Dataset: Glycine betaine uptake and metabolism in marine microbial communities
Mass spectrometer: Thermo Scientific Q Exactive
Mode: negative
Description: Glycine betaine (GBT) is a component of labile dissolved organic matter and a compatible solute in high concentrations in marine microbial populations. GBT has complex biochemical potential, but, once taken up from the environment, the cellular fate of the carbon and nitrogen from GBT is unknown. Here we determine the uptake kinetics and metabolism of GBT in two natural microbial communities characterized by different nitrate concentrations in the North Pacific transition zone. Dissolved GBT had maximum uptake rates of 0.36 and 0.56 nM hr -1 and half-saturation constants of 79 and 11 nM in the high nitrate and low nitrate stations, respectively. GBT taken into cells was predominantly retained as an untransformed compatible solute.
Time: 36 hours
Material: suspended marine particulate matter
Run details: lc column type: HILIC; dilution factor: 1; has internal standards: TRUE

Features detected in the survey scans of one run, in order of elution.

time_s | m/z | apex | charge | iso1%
963 | 149.0459 | 2.8e5 | - | -
963 | 138.0663 | 2.4e5 | - | -
963 | 198.0781 | 1.9e5 | - | -
963 | 177.0774 | 1.8e5 | - | -
964 | 266.9093 | 8.8e4 | - | -
965 | 146.0236 | 1.2e5 | - | -
965 | 247.9120 | 1.0e5 | - | -
966 | 386.8639 | 9.4e4 | - | -
967 | 60.9783 | 2.2e5 | - | -
967 | 249.9701 | 1.7e5 | - | -
968 | 61.0170 | 3.0e5 | - | -
968 | 141.0005 | 8.3e4 | - | -
969 | 60.9570 | 2.9e5 | - | -
969 | 112.9844 | 1.2e5 | - | -
969 | 265.9101 | 1.7e5 | - | -
969 | 286.8884 | 1.6e5 | - | -
969 | 146.0715 | 1.5e5 | - | -
970 | 312.9014 | 1.2e5 | - | -
971 | 140.9646 | 4.3e5 | - | -
971 | 92.0494 | 1.4e5 | - | -
972 | 60.9566 | 3.4e5 | - | -
972 | 238.9485 | 3.3e5 | - | -
972 | 304.9205 | 1.8e5 | - | -
972 | 174.9737 | 1.2e5 | - | -
972 | 87.0187 | 1.0e5 | - | -
973 | 133.0509 | 3.5e5 | - | -
973 | 150.0663 | 3.2e5 | - | -
973 | 161.0459 | 2.0e5 | - | -
973 | 187.0619 | 1.6e5 | - | -
973 | 177.0775 | 1.3e5 | - | -
974 | 60.9667 | 2.9e5 | - | -
974 | 138.0662 | 1.4e5 | - | -
975 | 63.9994 | 1.7e5 | - | -
978 | 80.0105 | 1.3e5 | - | -
978 | 133.9841 | 1.3e5 | - | -
978 | 322.9187 | 1.2e5 | - | -
978 | 129.0911 | 9.1e4 | - | -
979 | 61.0271 | 2.8e5 | - | -
979 | 227.9766 | 2.2e5 | - | -
979 | 214.9334 | 1.7e5 | - | -
979 | 131.0815 | 1.2e5 | - | -
979 | 137.9395 | 1.1e5 | - | -
980 | 93.0082 | 1.5e5 | - | -
980 | 257.4115 | 8.9e4 | - | -
981 | 134.9809 | 1.6e5 | - | -
981 | 304.9207 | 1.2e5 | - | -
981 | 116.9333 | 9.9e4 | - | -
982 | 163.0616 | 5.9e5 | - | -
982 | 134.0350 | 4.4e5 | - | -
982 | 107.0240 | 3.9e5 | - | -
982 | 110.0348 | 3.1e5 | - | -
982 | 108.0191 | 2.6e5 | - | -
982 | 121.0396 | 1.9e5 | - | -
982 | 173.0824 | 1.5e5 | - | -
982 | 146.0715 | 1.3e5 | - | -
985 | 171.1383 | 1.5e5 | - | -
985 | 312.9023 | 8.6e4 | - | -
986 | 61.0168 | 2.5e5 | - | -
986 | 265.9104 | 1.5e5 | - | -
987 | 94.9794 | 5.4e5 | - | -
987 | 61.0270 | 2.8e5 | - | -
987 | 63.9994 | 1.9e5 | - | -
988 | 60.9667 | 2.5e5 | - | -
988 | 173.9769 | 1.1e5 | - | -
988 | 244.9032 | 9.4e4 | - | -
989 | 198.0781 | 1.5e5 | - | -
990 | 114.9351 | 1.8e5 | - | -
990 | 131.0816 | 1.1e5 | - | -
991 | 203.9285 | 2.1e5 | - | -
991 | 61.0098 | 1.7e5 | - | -
992 | 248.9222 | 1.7e5 | - | -
992 | 87.0189 | 1.1e5 | - | -
993 | 257.9212 | 2.0e5 | - | -
993 | 227.9785 | 2.0e5 | - | -
994 | 236.9147 | 1.9e5 | - | -
994 | 133.9841 | 1.5e5 | - | -
996 | 60.9791 | 2.7e5 | - | -
997 | 88.0028 | 1.4e5 | - | -
998 | 131.0353 | 5.9e5 | - | -
998 | 121.0508 | 5.2e5 | - | -
998 | 122.0348 | 5.2e5 | - | -
998 | 105.0446 | 5.0e5 | - | -
998 | 159.0667 | 4.8e5 | - | -
998 | 124.0506 | 4.6e5 | - | -
998 | 95.0239 | 4.1e5 | - | -
998 | 108.0192 | 4.1e5 | - | -
998 | 150.0664 | 3.7e5 | - | -
998 | 189.0776 | 3.0e5 | - | -
998 | 187.0619 | 2.7e5 | - | -
998 | 99.0188 | 2.5e5 | - | -
998 | 177.0774 | 2.4e5 | - | -
998 | 138.0662 | 2.3e5 | - | -
998 | 97.0396 | 1.6e5 | - | -
998 | 232.9240 | 1.2e5 | - | -
998 | 99.9246 | 1.2e5 | - | -
1000 | 60.9666 | 2.8e5 | - | -
1000 | 122.9664 | 1.3e5 | - | -
1002 | 338.8962 | 9.0e4 | - | -
1003 | 60.9779 | 2.1e5 | - | -
1003 | 72.0079 | 1.2e5 | - | -
